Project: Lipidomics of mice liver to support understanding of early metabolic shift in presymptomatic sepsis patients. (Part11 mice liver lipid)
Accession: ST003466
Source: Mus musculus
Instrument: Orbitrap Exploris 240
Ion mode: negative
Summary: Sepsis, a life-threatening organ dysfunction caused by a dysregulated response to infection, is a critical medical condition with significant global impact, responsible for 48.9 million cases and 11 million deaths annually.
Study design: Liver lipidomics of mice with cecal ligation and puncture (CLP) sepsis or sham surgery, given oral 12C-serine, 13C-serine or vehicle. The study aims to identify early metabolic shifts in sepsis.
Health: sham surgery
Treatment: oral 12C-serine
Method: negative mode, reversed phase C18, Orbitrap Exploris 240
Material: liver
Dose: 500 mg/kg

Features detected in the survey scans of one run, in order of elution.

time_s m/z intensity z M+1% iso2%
851 1266.230 7.4e5 - - -
851 1145.096 4.5e5 - - -
851 1010.131 2.4e5 1 74 -
851 1482.145 1.5e5 - - -
852 1191.231 9.8e5 1 41 39
852 310.931 6.8e5 - - -
852 1146.096 5.8e5 1 80 52
852 1101.191 5.4e5 1 45 24
852 576.863 3.5e5 - - -
852 1413.155 3.0e5 - - -
852 1442.278 2.8e5 - - -
852 1058.243 2.4e5 - - -
852 644.851 2.0e5 - - -
852 1315.204 1.9e5 - - -
852 1193.099 1.7e5 - - -
852 436.877 1.7e5 - - -
852 729.177 1.4e5 - - -
852 1072.168 1.4e5 1 85 -
852 596.102 1.3e5 - - -
852 1347.324 1.1e6 1 119 100
852 1025.251 8.8e5 1 96 98
852 1190.236 8.1e5 - - -
852 203.087 7.7e5 - - -
852 1322.536 7.0e5 1 87 -
852 1353.192 6.7e5 1 118 -
852 1323.117 5.8e5 1 76 -
852 1334.303 5.8e5 1 128 -
852 789.144 5.7e5 1 77 41
852 1099.273 5.2e5 1 109 -
852 1056.245 5.0e5 - - -
852 1414.152 4.6e5 1 99 88
852 203.074 4.3e5 - - -
852 1435.311 4.0e5 1 117 91
852 1055.245 4.0e5 - - -
852 951.234 3.7e5 1 91 77
852 1428.119 3.2e5 1 128 -
852 1475.123 3.1e5 - - -
852 1355.302 2.9e5 1 78 84
852 1433.319 2.9e5 1 82 -
852 1437.204 2.4e5 - - -
